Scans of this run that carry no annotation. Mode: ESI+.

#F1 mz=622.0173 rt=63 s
* 540.005 -> 100
* 477.985 -> 41
* 393.972 -> 38
* 558.017 -> 31
* 475.991 -> 21
* 413.976 -> 21
* 415.977 -> 19
* 455.989 -> 19
* 331.957 -> 18
* 289.945 -> 16
* 351.963 -> 13
* 541.005 -> 10
* 329.960 -> 9
* 269.942 -> 9
* 290.932 -> 9
* 311.954 -> 9
* 353.958 -> 8
* 227.934 -> 8
* 309.951 -> 7
* 352.949 -> 7
* 274.934 -> 7
* 457.983 -> 7

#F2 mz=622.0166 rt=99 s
* 540.004 -> 100
* 477.985 -> 55
* 393.972 -> 36
* 558.018 -> 31
* 475.993 -> 26
* 455.989 -> 24
* 413.973 -> 23
* 331.953 -> 20
* 415.973 -> 17
* 351.963 -> 14
* 541.012 -> 12
* 269.938 -> 11
* 287.953 -> 11
* 289.937 -> 11
* 290.929 -> 11
* 478.984 -> 10
* 291.942 -> 10
* 395.965 -> 9
* 457.984 -> 9
* 309.954 -> 9
* 416.964 -> 8
* 274.939 -> 8

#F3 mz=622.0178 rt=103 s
* 540.007 -> 100
* 558.015 -> 38
* 393.972 -> 32
* 477.991 -> 32
* 455.985 -> 26
* 415.975 -> 20
* 413.979 -> 19
* 475.996 -> 19
* 331.954 -> 17
* 245.941 -> 15
* 351.968 -> 14
* 541.016 -> 12
* 289.943 -> 11
* 287.953 -> 11
* 329.962 -> 11
* 269.949 -> 9
* 457.985 -> 9
* 267.947 -> 9
* 349.963 -> 9
* 274.935 -> 8
* 204.974 -> 7
* 311.955 -> 7

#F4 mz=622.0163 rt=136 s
* 540.008 -> 100
* 477.990 -> 40
* 558.018 -> 32
* 393.973 -> 27
* 475.995 -> 26
* 331.958 -> 21
* 455.988 -> 19
* 413.975 -> 16
* 351.962 -> 15
* 415.976 -> 15
* 289.947 -> 12
* 267.945 -> 12
* 541.012 -> 11
* 269.940 -> 10
* 287.953 -> 8
* 352.946 -> 8
* 395.963 -> 8
* 290.934 -> 7
* 478.976 -> 7
* 311.959 -> 7
* 291.942 -> 7
* 329.959 -> 6

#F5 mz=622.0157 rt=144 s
* 540.005 -> 100
* 477.989 -> 45
* 558.014 -> 36
* 393.972 -> 34
* 415.971 -> 22
* 475.993 -> 22
* 455.992 -> 21
* 413.978 -> 20
* 331.957 -> 17
* 351.962 -> 14
* 125.992 -> 13
* 541.012 -> 12
* 289.950 -> 12
* 353.956 -> 11
* 129.106 -> 11
* 457.981 -> 11
* 269.939 -> 11
* 189.088 -> 11
* 287.949 -> 11
* 159.110 -> 10
* 274.937 -> 10
* 187.114 -> 10

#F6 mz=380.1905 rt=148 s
* 272.139 -> 100
* 315.181 -> 34
* 375.183 -> 22
* 255.113 -> 18
* 213.090 -> 14
* 130.053 -> 12
* 200.155 -> 11
* 227.117 -> 9
* 273.141 -> 9
* 183.131 -> 8
* 112.089 -> 7
* 316.185 -> 6
* 376.187 -> 5

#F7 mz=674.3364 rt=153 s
* 244.133 -> 100
* 233.132 -> 12
* 245.136 -> 12
* 147.079 -> 12
* 261.128 -> 8
* 504.247 -> 6
* 268.169 -> 4
* 407.193 -> 4

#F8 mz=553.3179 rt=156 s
* 244.132 -> 100
* 211.147 -> 27
* 147.079 -> 18
* 183.150 -> 15
* 245.134 -> 15
* 227.105 -> 8
* 212.148 -> 5

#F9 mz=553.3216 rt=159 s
* 244.133 -> 100
* 211.147 -> 26
* 147.079 -> 14
* 245.135 -> 13
* 183.152 -> 12
* 227.106 -> 7

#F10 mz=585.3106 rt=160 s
* 226.123 -> 100
* 486.257 -> 61
* 339.205 -> 45
* 325.189 -> 29
* 197.131 -> 24
* 198.127 -> 19
* 469.231 -> 18
* 171.080 -> 17
* 371.198 -> 16
* 169.135 -> 13
* 214.157 -> 13
* 487.261 -> 13
* 242.151 -> 11
* 244.138 -> 11
* 115.090 -> 11
* 410.278 -> 10
* 227.121 -> 10
* 155.088 -> 10
* 129.103 -> 9
* 225.126 -> 9
* 307.177 -> 9
* 326.186 -> 9

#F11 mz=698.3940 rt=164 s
* 312.195 -> 100
* 217.121 -> 61
* 318.168 -> 53
* 211.147 -> 45
* 183.151 -> 29
* 528.299 -> 24
* 294.185 -> 22
* 268.168 -> 18
* 313.197 -> 17
* 383.233 -> 14
* 171.107 -> 10
* 226.123 -> 10
* 215.144 -> 10
* 300.160 -> 8
* 199.111 -> 7
* 218.126 -> 7
* 510.293 -> 6
* 482.301 -> 6
* 319.170 -> 6
* 529.308 -> 6
* 212.150 -> 6
* 365.220 -> 5

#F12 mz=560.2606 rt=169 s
* 245.118 -> 100
* 169.101 -> 26
* 141.105 -> 18
* 246.120 -> 14
* 120.083 -> 10
* 217.135 -> 9
* 392.184 -> 7
* 316.171 -> 5
* 298.160 -> 5

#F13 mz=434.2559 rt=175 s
* 244.133 -> 100
* 129.105 -> 47
* 147.079 -> 36
* 216.139 -> 29
* 217.137 -> 29
* 297.193 -> 27
* 263.144 -> 26
* 245.135 -> 25
* 247.115 -> 23
* 315.207 -> 23
* 120.082 -> 22
* 169.108 -> 21
* 353.222 -> 20
* 227.108 -> 19
* 141.106 -> 18
* 369.252 -> 18
* 256.169 -> 17
* 110.073 -> 15
* 412.259 -> 15
* 428.284 -> 15
* 254.151 -> 14
* 270.178 -> 13

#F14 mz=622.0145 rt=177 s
* 540.006 -> 100
* 477.988 -> 31
* 558.018 -> 25
* 393.970 -> 24
* 475.993 -> 19
* 413.978 -> 19
* 331.958 -> 17
* 171.082 -> 16
* 455.991 -> 15
* 541.009 -> 12
* 415.971 -> 11
* 351.966 -> 10
* 155.083 -> 10
* 289.949 -> 9
* 189.088 -> 9
* 129.105 -> 8
* 269.942 -> 8
* 120.081 -> 8
* 127.087 -> 8
* 287.952 -> 8
* 245.128 -> 8
* 245.940 -> 8

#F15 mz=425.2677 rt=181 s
* 211.148 -> 100
* 169.136 -> 59
* 183.153 -> 43
* 197.132 -> 40
* 215.142 -> 13
* 212.150 -> 13
* 116.075 -> 10
* 310.216 -> 8
* 312.195 -> 6
* 184.154 -> 6
* 170.137 -> 5
* 198.133 -> 4

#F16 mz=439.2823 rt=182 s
* 229.157 -> 100
* 326.209 -> 63
* 327.211 -> 15
* 230.161 -> 12
* 183.151 -> 11
* 211.147 -> 9

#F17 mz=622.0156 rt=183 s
* 540.007 -> 100
* 477.990 -> 36
* 393.972 -> 34
* 558.019 -> 24
* 475.996 -> 22
* 415.979 -> 19
* 331.957 -> 19
* 455.992 -> 19
* 413.979 -> 18
* 351.961 -> 15
* 541.004 -> 13
* 290.933 -> 12
* 127.090 -> 9
* 267.944 -> 9
* 155.087 -> 9
* 171.079 -> 9
* 287.956 -> 8
* 478.985 -> 8
* 289.948 -> 8
* 129.102 -> 8
* 244.139 -> 8
* 269.941 -> 8

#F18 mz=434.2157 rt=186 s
* 110.074 -> 100
* 263.140 -> 99
* 129.105 -> 73
* 120.083 -> 31
* 251.152 -> 31
* 226.122 -> 29
* 176.122 -> 26
* 337.154 -> 25
* 355.161 -> 22
* 166.065 -> 20
* 207.151 -> 20
* 234.130 -> 16
* 235.123 -> 16
* 289.165 -> 15
* 302.158 -> 15
* 244.131 -> 15
* 223.159 -> 15
* 221.140 -> 14
* 217.136 -> 13
* 224.175 -> 12
* 264.146 -> 12
* 173.131 -> 12

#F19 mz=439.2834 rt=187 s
* 229.157 -> 100
* 326.209 -> 71
* 183.152 -> 26
* 211.147 -> 25
* 230.161 -> 15
* 327.212 -> 13

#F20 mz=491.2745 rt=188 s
* 229.158 -> 100
* 136.078 -> 36
* 235.147 -> 21
* 245.131 -> 20
* 230.161 -> 16
* 244.131 -> 5

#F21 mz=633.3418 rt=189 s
* 211.147 -> 100
* 293.119 -> 85
* 292.132 -> 76
* 339.205 -> 71
* 183.152 -> 69
* 310.142 -> 64
* 520.277 -> 46
* 242.154 -> 25
* 247.111 -> 21
* 324.230 -> 16
* 452.285 -> 16
* 212.147 -> 15
* 340.204 -> 14
* 311.149 -> 14
* 182.085 -> 13
* 521.280 -> 10
* 294.120 -> 10
* 306.218 -> 9
* 341.248 -> 9
* 357.215 -> 8
* 503.253 -> 7
* 184.155 -> 7

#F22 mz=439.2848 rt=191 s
* 229.158 -> 100
* 326.210 -> 78
* 211.148 -> 33
* 183.151 -> 31
* 230.161 -> 15
* 327.213 -> 12
* 212.151 -> 4
* 184.154 -> 4

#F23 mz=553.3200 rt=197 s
* 326.209 -> 100
* 229.158 -> 79
* 200.143 -> 27
* 327.214 -> 18
* 230.160 -> 13
* 228.135 -> 6
* 183.121 -> 4
* 325.188 -> 4

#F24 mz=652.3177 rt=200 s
* 279.137 -> 100
* 211.147 -> 32
* 280.140 -> 15
* 183.152 -> 15
* 233.132 -> 13
* 136.078 -> 12
* 374.210 -> 10
* 261.127 -> 9
* 442.199 -> 9
* 212.150 -> 5

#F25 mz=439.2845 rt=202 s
* 211.147 -> 100
* 183.152 -> 77
* 229.158 -> 32
* 326.208 -> 16
* 212.148 -> 13
* 116.073 -> 10
* 184.155 -> 8
* 324.230 -> 5
* 230.160 -> 5

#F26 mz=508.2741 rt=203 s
* 229.157 -> 100
* 136.078 -> 49
* 337.225 -> 47
* 244.168 -> 45
* 183.151 -> 32
* 155.083 -> 27
* 217.135 -> 25
* 252.138 -> 22
* 365.220 -> 20
* 120.083 -> 17
* 230.161 -> 13
* 261.130 -> 13
* 249.163 -> 12
* 233.130 -> 12
* 240.173 -> 9
* 226.156 -> 9
* 137.083 -> 8
* 129.105 -> 7
* 304.692 -> 7
* 338.229 -> 7
* 302.165 -> 7
* 119.050 -> 7

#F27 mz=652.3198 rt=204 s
* 279.137 -> 100
* 211.146 -> 40
* 183.150 -> 25
* 261.127 -> 19
* 229.152 -> 18
* 280.141 -> 14
* 442.200 -> 13
* 136.075 -> 12
* 233.132 -> 12
* 374.208 -> 10
* 155.082 -> 8
* 171.081 -> 7
* 197.132 -> 6
* 189.092 -> 6
* 244.147 -> 6
* 356.202 -> 5
* 184.154 -> 5

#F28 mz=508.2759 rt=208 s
* 337.224 -> 100
* 244.168 -> 83
* 217.137 -> 53
* 136.078 -> 47
* 365.219 -> 40
* 155.083 -> 38
* 252.137 -> 36
* 183.153 -> 32
* 245.137 -> 23
* 233.131 -> 23
* 120.082 -> 21
* 261.127 -> 20
* 240.174 -> 18
* 338.228 -> 17
* 226.157 -> 14
* 484.293 -> 10
* 147.115 -> 10
* 304.695 -> 10
* 127.088 -> 9
* 366.223 -> 8
* 229.157 -> 8
* 399.204 -> 8

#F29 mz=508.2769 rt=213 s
* 337.226 -> 100
* 244.169 -> 83
* 217.137 -> 71
* 365.221 -> 51
* 136.078 -> 45
* 155.084 -> 40
* 252.137 -> 34
* 183.152 -> 30
* 261.127 -> 27
* 233.131 -> 26
* 338.228 -> 22
* 245.140 -> 21
* 240.171 -> 20
* 120.084 -> 17
* 127.089 -> 14
* 226.157 -> 13
* 366.222 -> 13
* 484.291 -> 12
* 304.695 -> 11
* 147.115 -> 10
* 399.206 -> 9
* 268.168 -> 9

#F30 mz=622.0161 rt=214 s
* 540.008 -> 100
* 326.209 -> 63
* 477.988 -> 39
* 229.157 -> 38
* 393.975 -> 36
* 558.019 -> 34
* 415.973 -> 30
* 455.989 -> 27
* 331.956 -> 23
* 475.993 -> 22
* 413.978 -> 20
* 541.010 -> 18
* 351.966 -> 18
* 289.950 -> 16
* 183.152 -> 15
* 267.947 -> 14
* 327.213 -> 11
* 290.928 -> 11
* 269.942 -> 10
* 287.950 -> 10
* 311.953 -> 9
* 329.967 -> 9

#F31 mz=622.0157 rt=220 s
* 540.007 -> 100
* 477.988 -> 60
* 326.208 -> 57
* 229.158 -> 56
* 558.016 -> 36
* 393.972 -> 36
* 475.993 -> 36
* 455.989 -> 28
* 331.958 -> 23
* 263.140 -> 18
* 413.975 -> 17
* 351.962 -> 17
* 201.126 -> 15
* 289.946 -> 15
* 415.974 -> 14
* 337.223 -> 13
* 136.078 -> 13
* 329.965 -> 12
* 204.977 -> 12
* 541.011 -> 12
* 327.210 -> 11
* 247.937 -> 11

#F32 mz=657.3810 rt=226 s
* 360.194 -> 100
* 263.142 -> 58
* 361.197 -> 21
* 199.147 -> 13
* 264.144 -> 9
* 171.151 -> 7
* 197.131 -> 4

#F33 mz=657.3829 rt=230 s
* 360.193 -> 100
* 263.142 -> 49
* 361.197 -> 21
* 199.147 -> 11
* 264.145 -> 8
* 171.152 -> 6
* 197.130 -> 5

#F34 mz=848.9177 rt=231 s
* 341.184 -> 100
* 244.132 -> 28
* 342.188 -> 14
* 474.209 -> 12
* 684.348 -> 10
* 530.787 -> 5

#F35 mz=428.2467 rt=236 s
* 298.180 -> 100
* 199.112 -> 50
* 397.247 -> 49
* 197.132 -> 48
* 296.200 -> 47
* 263.141 -> 45
* 169.136 -> 33
* 171.116 -> 31
* 280.168 -> 28
* 369.252 -> 15
* 398.249 -> 14
* 236.145 -> 12
* 360.191 -> 11
* 264.146 -> 11
* 299.180 -> 10
* 181.101 -> 10
* 379.237 -> 9
* 284.690 -> 8
* 279.172 -> 7
* 395.262 -> 6
* 367.271 -> 6
* 297.203 -> 6

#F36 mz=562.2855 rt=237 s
* 263.142 -> 100
* 226.157 -> 41
* 536.285 -> 27
* 120.082 -> 22
* 129.105 -> 20
* 264.148 -> 19
* 326.175 -> 18
* 373.223 -> 17
* 245.133 -> 16
* 389.223 -> 12
* 136.077 -> 12
* 197.132 -> 11
* 217.136 -> 11
* 169.136 -> 10
* 274.155 -> 10
* 355.214 -> 9
* 209.094 -> 9
* 508.288 -> 9
* 303.174 -> 8
* 320.165 -> 8
* 261.130 -> 8
* 181.100 -> 7

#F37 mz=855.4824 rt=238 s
* 360.194 -> 100
* 397.246 -> 42
* 263.142 -> 29
* 298.179 -> 29
* 496.313 -> 24
* 361.197 -> 19
* 296.199 -> 10
* 398.248 -> 9
* 197.132 -> 8
* 369.251 -> 8
* 497.315 -> 8
* 468.318 -> 7
* 199.113 -> 7
* 478.302 -> 6
* 280.169 -> 6
* 395.263 -> 4
* 169.135 -> 4
* 299.181 -> 4
* 264.145 -> 4
* 459.261 -> 4

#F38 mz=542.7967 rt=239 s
* 263.141 -> 100
* 360.194 -> 41
* 197.131 -> 25
* 296.199 -> 23
* 230.117 -> 23
* 169.135 -> 21
* 264.145 -> 18
* 361.196 -> 14
* 298.179 -> 13
* 331.161 -> 12
* 397.247 -> 11
* 217.136 -> 7
* 213.095 -> 6
* 226.155 -> 6
* 297.199 -> 6
* 120.082 -> 5
* 198.133 -> 5
* 212.106 -> 5
* 195.086 -> 5
* 199.112 -> 5
* 136.077 -> 5
* 385.204 -> 5

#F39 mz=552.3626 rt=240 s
* 229.158 -> 100
* 211.147 -> 56
* 183.152 -> 30
* 230.160 -> 14
* 324.230 -> 8
* 212.150 -> 7
* 306.220 -> 4

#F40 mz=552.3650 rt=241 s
* 229.158 -> 100
* 211.147 -> 52
* 183.152 -> 25
* 230.160 -> 15
* 324.230 -> 8
* 212.150 -> 8
* 342.239 -> 5
* 306.221 -> 4

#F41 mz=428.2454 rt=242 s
* 298.179 -> 100
* 397.245 -> 68
* 263.140 -> 53
* 197.132 -> 46
* 199.112 -> 46
* 296.199 -> 46
* 280.169 -> 30
* 169.136 -> 30
* 171.117 -> 25
* 299.180 -> 21
* 398.248 -> 20
* 369.254 -> 18
* 264.144 -> 17
* 202.110 -> 13
* 360.192 -> 13
* 120.083 -> 13
* 236.141 -> 12
* 395.260 -> 11
* 379.236 -> 9
* 200.116 -> 8
* 281.174 -> 8
* 285.187 -> 8

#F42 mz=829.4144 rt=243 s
* 341.185 -> 100
* 244.132 -> 35
* 226.122 -> 21
* 434.205 -> 20
* 342.188 -> 17
* 673.338 -> 11
* 526.268 -> 10
* 395.229 -> 9
* 323.174 -> 9
* 209.094 -> 8
* 406.211 -> 7
* 645.343 -> 7
* 245.135 -> 7
* 531.254 -> 6
* 436.255 -> 6
* 435.206 -> 6
* 198.126 -> 5
* 296.165 -> 4
* 278.153 -> 4

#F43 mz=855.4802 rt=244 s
* 360.194 -> 100
* 397.246 -> 39
* 263.142 -> 28
* 298.178 -> 27
* 496.314 -> 26
* 361.196 -> 21
* 468.316 -> 11
* 369.250 -> 9
* 296.196 -> 8
* 398.247 -> 8
* 197.131 -> 8
* 341.188 -> 7
* 497.313 -> 7
* 199.114 -> 5
* 478.307 -> 5
* 264.144 -> 5
* 169.135 -> 5
* 459.257 -> 5
* 226.125 -> 5
* 244.132 -> 4

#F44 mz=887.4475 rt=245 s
* 480.283 -> 100
* 365.220 -> 97
* 337.225 -> 81
* 481.286 -> 25
* 252.136 -> 22
* 261.127 -> 22
* 183.151 -> 22
* 366.223 -> 21
* 211.147 -> 17
* 155.084 -> 16
* 263.142 -> 16
* 627.349 -> 15
* 233.132 -> 15
* 338.227 -> 13
* 408.190 -> 13
* 772.404 -> 12
* 245.130 -> 11
* 217.137 -> 11
* 120.083 -> 10
* 268.169 -> 10
* 136.079 -> 10
* 562.268 -> 9

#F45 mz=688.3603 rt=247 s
* 169.136 -> 100
* 338.136 -> 73
* 409.208 -> 48
* 437.202 -> 41
* 197.131 -> 27
* 339.139 -> 14
* 155.085 -> 14
* 116.072 -> 14
* 438.204 -> 12
* 170.139 -> 12
* 241.085 -> 12
* 410.230 -> 10
* 263.144 -> 8
* 310.210 -> 7
* 127.088 -> 7
* 217.135 -> 6
* 336.204 -> 6
* 302.153 -> 6
* 255.105 -> 6
* 683.404 -> 6
* 417.210 -> 6
* 573.311 -> 6

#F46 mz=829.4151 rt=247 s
* 341.185 -> 100
* 244.132 -> 33
* 434.204 -> 23
* 226.122 -> 22
* 342.187 -> 14
* 673.336 -> 13
* 395.230 -> 12
* 526.268 -> 11
* 406.209 -> 9
* 323.175 -> 9
* 531.256 -> 8
* 296.162 -> 7
* 209.095 -> 7
* 245.134 -> 7
* 645.346 -> 6
* 436.256 -> 5
* 435.205 -> 5
* 181.100 -> 4
* 377.219 -> 4

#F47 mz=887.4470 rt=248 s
* 365.220 -> 100
* 480.282 -> 100
* 337.225 -> 83
* 263.141 -> 46
* 261.126 -> 30
* 481.285 -> 24
* 233.132 -> 22
* 183.150 -> 20
* 366.226 -> 19
* 155.085 -> 19
* 252.137 -> 16
* 217.139 -> 15
* 562.265 -> 14
* 627.355 -> 14
* 408.194 -> 13
* 211.146 -> 12
* 338.227 -> 12
* 772.407 -> 11
* 136.077 -> 11
* 245.134 -> 10
* 383.236 -> 10
* 512.289 -> 10

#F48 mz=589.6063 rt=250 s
* 245.132 -> 100
* 217.136 -> 55
* 211.147 -> 53
* 358.215 -> 37
* 263.141 -> 35
* 183.152 -> 34
* 120.083 -> 27
* 324.230 -> 20
* 231.172 -> 18
* 246.131 -> 16
* 264.142 -> 15
* 441.311 -> 13
* 471.294 -> 10
* 212.148 -> 9
* 226.158 -> 9
* 443.301 -> 9
* 199.183 -> 8
* 169.133 -> 8
* 326.177 -> 8
* 359.218 -> 7
* 218.138 -> 7
* 325.233 -> 7

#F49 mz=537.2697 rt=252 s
* 263.142 -> 100
* 226.156 -> 51
* 217.138 -> 42
* 129.105 -> 42
* 169.135 -> 34
* 240.139 -> 28
* 245.128 -> 28
* 326.176 -> 25
* 389.202 -> 22
* 120.082 -> 22
* 197.132 -> 21
* 136.079 -> 20
* 264.147 -> 18
* 371.194 -> 17
* 258.150 -> 16
* 261.122 -> 16
* 376.168 -> 11
* 390.195 -> 11
* 502.268 -> 11
* 361.217 -> 11
* 181.110 -> 10
* 372.164 -> 10

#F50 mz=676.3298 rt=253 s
* 263.142 -> 100
* 226.157 -> 29
* 217.135 -> 23
* 376.172 -> 17
* 264.148 -> 17
* 229.104 -> 13
* 245.129 -> 11
* 120.083 -> 11
* 201.110 -> 9
* 181.101 -> 9
* 326.175 -> 9
* 169.136 -> 9
* 166.088 -> 9
* 389.222 -> 8
* 129.106 -> 7
* 197.131 -> 7
* 104.054 -> 5
* 633.335 -> 5
* 373.220 -> 4
* 320.166 -> 4
* 358.162 -> 4
* 136.077 -> 4

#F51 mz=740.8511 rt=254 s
* 263.142 -> 100
* 217.136 -> 29
* 233.098 -> 28
* 226.157 -> 26
* 264.143 -> 23
* 245.130 -> 17
* 389.217 -> 15
* 261.100 -> 12
* 185.096 -> 10
* 167.084 -> 8
* 209.095 -> 8
* 714.384 -> 7
* 588.296 -> 6
* 229.157 -> 5
* 166.089 -> 5
* 479.753 -> 5
* 633.338 -> 5
* 169.130 -> 5
* 340.135 -> 4
* 585.342 -> 4
* 358.143 -> 4
* 326.177 -> 4

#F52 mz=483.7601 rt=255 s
* 263.142 -> 100
* 197.131 -> 82
* 169.136 -> 81
* 296.200 -> 79
* 360.193 -> 39
* 310.143 -> 33
* 395.267 -> 32
* 409.209 -> 27
* 381.216 -> 27
* 264.143 -> 21
* 292.132 -> 17
* 393.250 -> 16
* 297.201 -> 15
* 140.074 -> 13
* 367.273 -> 12
* 294.184 -> 11
* 198.134 -> 10
* 410.211 -> 9
* 396.270 -> 9
* 268.204 -> 8
* 185.094 -> 7
* 266.118 -> 7

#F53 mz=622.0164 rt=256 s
* 540.006 -> 100
* 477.987 -> 47
* 558.016 -> 43
* 393.970 -> 42
* 331.954 -> 28
* 455.989 -> 22
* 475.994 -> 21
* 413.977 -> 19
* 415.974 -> 18
* 351.960 -> 17
* 269.940 -> 15
* 373.968 -> 14
* 302.150 -> 14
* 291.938 -> 14
* 289.948 -> 12
* 290.931 -> 12
* 541.011 -> 11
* 247.937 -> 11
* 263.142 -> 10
* 287.951 -> 10
* 267.944 -> 9
* 478.985 -> 8

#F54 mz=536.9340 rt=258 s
* 263.142 -> 100
* 226.158 -> 41
* 217.133 -> 31
* 129.105 -> 30
* 169.134 -> 25
* 245.133 -> 23
* 120.084 -> 22
* 326.172 -> 21
* 197.132 -> 19
* 136.077 -> 18
* 389.199 -> 17
* 264.149 -> 16
* 240.136 -> 16
* 371.194 -> 15
* 355.203 -> 11
* 213.126 -> 11
* 181.128 -> 11
* 306.219 -> 10
* 258.149 -> 10
* 261.115 -> 9
* 215.127 -> 9
* 241.126 -> 8

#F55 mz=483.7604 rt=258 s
* 263.142 -> 100
* 296.200 -> 78
* 197.132 -> 72
* 169.135 -> 67
* 360.195 -> 41
* 409.209 -> 38
* 395.267 -> 33
* 310.144 -> 31
* 381.215 -> 25
* 264.142 -> 21
* 393.249 -> 14
* 292.133 -> 14
* 297.202 -> 13
* 140.073 -> 12
* 294.184 -> 11
* 198.134 -> 10
* 410.212 -> 9
* 365.253 -> 9
* 184.143 -> 9
* 361.200 -> 8
* 367.276 -> 8
* 266.115 -> 7

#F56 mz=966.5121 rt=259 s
* 360.193 -> 100
* 508.277 -> 25
* 409.210 -> 23
* 263.142 -> 22
* 361.197 -> 20
* 509.281 -> 8
* 381.215 -> 7
* 480.282 -> 6
* 310.145 -> 5
* 410.211 -> 4
* 169.135 -> 4

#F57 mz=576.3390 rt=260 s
* 390.734 -> 100
* 404.729 -> 89
* 342.207 -> 56
* 391.234 -> 53
* 405.233 -> 41
* 231.174 -> 34
* 183.153 -> 30
* 356.200 -> 30
* 155.084 -> 23
* 211.145 -> 23
* 410.251 -> 22
* 331.197 -> 22
* 254.157 -> 19
* 447.273 -> 19
* 313.698 -> 19
* 342.712 -> 16
* 240.160 -> 16
* 356.708 -> 15
* 317.195 -> 14
* 405.732 -> 14
* 376.227 -> 14
* 120.082 -> 13

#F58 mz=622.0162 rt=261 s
* 540.008 -> 100
* 477.990 -> 39
* 558.016 -> 29
* 475.994 -> 26
* 393.971 -> 24
* 331.955 -> 22
* 455.987 -> 20
* 351.962 -> 18
* 413.979 -> 16
* 415.977 -> 14
* 169.135 -> 14
* 289.946 -> 13
* 269.942 -> 12
* 541.012 -> 11
* 559.017 -> 10
* 263.139 -> 10
* 287.949 -> 9
* 125.992 -> 8
* 290.931 -> 8
* 395.974 -> 8
* 267.947 -> 8
* 373.968 -> 8

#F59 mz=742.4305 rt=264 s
* 211.147 -> 100
* 441.308 -> 72
* 183.152 -> 53
* 324.230 -> 53
* 231.173 -> 32
* 399.204 -> 30
* 484.294 -> 30
* 155.084 -> 27
* 284.142 -> 23
* 302.153 -> 23
* 189.089 -> 22
* 512.285 -> 22
* 442.308 -> 22
* 245.132 -> 19
* 371.210 -> 19
* 127.089 -> 15
* 217.137 -> 15
* 325.235 -> 14
* 370.211 -> 13
* 274.154 -> 11
* 212.150 -> 11
* 263.140 -> 10

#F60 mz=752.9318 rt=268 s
* 360.194 -> 100
* 263.142 -> 52
* 361.197 -> 20
* 264.145 -> 10
* 211.146 -> 4
* 638.353 -> 4
* 409.245 -> 4

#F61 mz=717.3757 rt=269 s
* 245.118 -> 100
* 409.212 -> 75
* 381.214 -> 41
* 583.326 -> 34
* 508.277 -> 29
* 310.142 -> 27
* 455.267 -> 19
* 342.184 -> 18
* 169.138 -> 17
* 584.327 -> 16
* 189.090 -> 14
* 246.120 -> 12
* 410.210 -> 12
* 197.132 -> 11
* 480.281 -> 11
* 120.083 -> 11
* 217.135 -> 10
* 292.129 -> 9
* 427.273 -> 9
* 382.216 -> 9
* 472.293 -> 9
* 355.162 -> 9

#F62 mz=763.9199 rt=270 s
* 360.193 -> 100
* 263.142 -> 48
* 361.197 -> 23
* 707.396 -> 18
* 211.147 -> 16
* 707.898 -> 12
* 183.153 -> 9
* 264.146 -> 9
* 308.200 -> 8
* 197.132 -> 6
* 708.393 -> 5
* 382.180 -> 5
* 195.117 -> 5
* 527.797 -> 5
* 126.059 -> 4

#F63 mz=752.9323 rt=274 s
* 360.194 -> 100
* 263.142 -> 55
* 361.198 -> 22
* 264.145 -> 9
* 211.147 -> 5
* 308.199 -> 5
* 638.352 -> 4

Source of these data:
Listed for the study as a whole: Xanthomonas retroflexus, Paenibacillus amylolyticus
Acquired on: microTOF LC
Study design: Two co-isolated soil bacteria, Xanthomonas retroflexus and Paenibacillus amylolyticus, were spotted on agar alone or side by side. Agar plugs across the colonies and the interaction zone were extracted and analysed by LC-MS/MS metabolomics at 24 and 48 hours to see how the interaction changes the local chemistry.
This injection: time: 24 h; medium: 50% tryptic soy agar; extract: pooled methanol, butanol and ethyl acetate
Data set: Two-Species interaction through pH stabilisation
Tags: Metabolomics, Bacteria
